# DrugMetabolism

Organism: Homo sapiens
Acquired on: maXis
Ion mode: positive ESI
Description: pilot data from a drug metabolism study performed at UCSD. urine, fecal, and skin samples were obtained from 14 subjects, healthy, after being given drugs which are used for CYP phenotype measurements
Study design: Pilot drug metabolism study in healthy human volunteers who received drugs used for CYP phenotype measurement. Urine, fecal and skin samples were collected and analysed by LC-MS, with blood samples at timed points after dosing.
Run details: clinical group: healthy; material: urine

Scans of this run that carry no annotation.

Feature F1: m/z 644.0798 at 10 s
516.9160 | 100
640.8196 | 77
571.7925 | 74
374.9401 | 71
464.7902 | 71
393.4118 | 69
555.7323 | 66
517.7991 | 63
354.8990 | 60
83.0156 | 57
307.2624 | 57
307.9586 | 54
326.9225 | 54
520.8688 | 54
466.8712 | 51
482.7989 | 51
612.6579 | 49
633.8898 | 49
382.8594 | 46
524.0137 | 46
642.2031 | 46

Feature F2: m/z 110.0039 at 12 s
100.0202 | 100
110.0033 | 90
86.9869 | 76
104.9974 | 66
82.0066 | 55
96.9817 | 22
101.0195 | 11
106.0012 | 9
107.0009 | 9
87.9872 | 8
98.0243 | 4
94.0452 | 4
98.9809 | 3
83.0071 | 3

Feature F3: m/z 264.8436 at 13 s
152.0183 | 100
112.8894 | 84
114.8882 | 19
196.8720 | 18
122.9202 | 15
205.0684 | 12
198.8708 | 7
181.9554 | 6
204.8653 | 5
263.1208 | 5
230.0363 | 4
195.9754 | 4
82.9236 | 4
136.0607 | 4
190.9048 | 3
96.9134 | 3
144.9884 | 3
180.9005 | 3
238.0327 | 3

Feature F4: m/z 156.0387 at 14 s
156.0389 | 100
110.0664 | 10
130.0567 | 4
112.0477 | 3
146.0221 | 2
111.0514 | 1
96.9116 | 1
104.9977 | 1
96.9583 | 1
148.9593 | 1

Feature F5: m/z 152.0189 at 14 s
76.0693 | 100
152.0192 | 21
77.0718 | 6

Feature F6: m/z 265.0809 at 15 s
152.0188 | 100
114.0600 | 20
182.0586 | 13
154.0222 | 12
206.0421 | 12
205.0652 | 12
132.0723 | 9
206.9591 | 9
203.0510 | 9
136.0455 | 9
144.0907 | 8
246.1847 | 7
169.0673 | 7
167.0229 | 7
205.0113 | 7
248.1115 | 7
174.0364 | 6
177.0267 | 6
223.0278 | 6
166.9696 | 5

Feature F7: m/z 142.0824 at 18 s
142.0822 | 100
96.0744 | 6
98.0908 | 3
123.0410 | 1
125.0245 | 1
106.9368 | 1
127.0552 | 1

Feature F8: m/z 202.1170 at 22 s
202.1161 | 100
158.1271 | 11
183.0743 | 8
114.0499 | 5
140.1070 | 5
144.0984 | 5
166.0179 | 4
198.0400 | 4
173.0877 | 4
88.0692 | 3
148.0561 | 3
158.0304 | 3
166.0455 | 3
103.0331 | 3
155.0775 | 3
185.1985 | 3
156.9712 | 2
182.0685 | 2
186.0578 | 2
116.0579 | 2
130.0456 | 2
138.0516 | 2
165.0835 | 2
139.0932 | 2
158.0778 | 2
89.9580 | 2
170.9797 | 2
184.0863 | 2

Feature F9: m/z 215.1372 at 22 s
215.1371 | 100
136.0724 | 15
116.0636 | 8
125.0569 | 4
117.0517 | 4
135.0708 | 4
204.9932 | 4
206.0392 | 4
85.0228 | 3
91.0455 | 3
131.9253 | 3
137.0633 | 3
137.0796 | 3
169.1283 | 3
179.0717 | 3
186.9680 | 3
196.0568 | 3
199.0703 | 3

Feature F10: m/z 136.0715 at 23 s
136.0727 | 100
119.0427 | 17
118.0600 | 16
83.0666 | 14
109.0616 | 10
120.0495 | 9
124.0495 | 8
92.0146 | 6
91.0478 | 6

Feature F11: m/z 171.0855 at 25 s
171.0846 | 100
156.0621 | 47
148.1090 | 16
96.0505 | 7
136.0169 | 6
100.9398 | 6
111.0517 | 6
128.9461 | 5
153.0529 | 5
143.0641 | 4
100.0688 | 4
142.0953 | 4
155.0556 | 4
119.9719 | 4
105.0298 | 3
132.0756 | 3
132.0054 | 3
126.0949 | 3
149.1100 | 3

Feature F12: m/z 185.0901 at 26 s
185.0897 | 100
157.0931 | 24
183.0486 | 22
167.0283 | 22
166.0512 | 12
170.0315 | 11
159.9900 | 10
167.0740 | 10
115.0834 | 10
149.0643 | 9
162.1095 | 9
172.9527 | 9
114.0477 | 9
127.0397 | 9
149.0246 | 9
115.9532 | 9
151.1292 | 9
168.0556 | 8
182.9855 | 8
155.0508 | 8
168.0215 | 7
144.0629 | 7
122.0524 | 6
132.9615 | 6
159.0569 | 6
98.9767 | 5
143.0318 | 5
147.0443 | 5
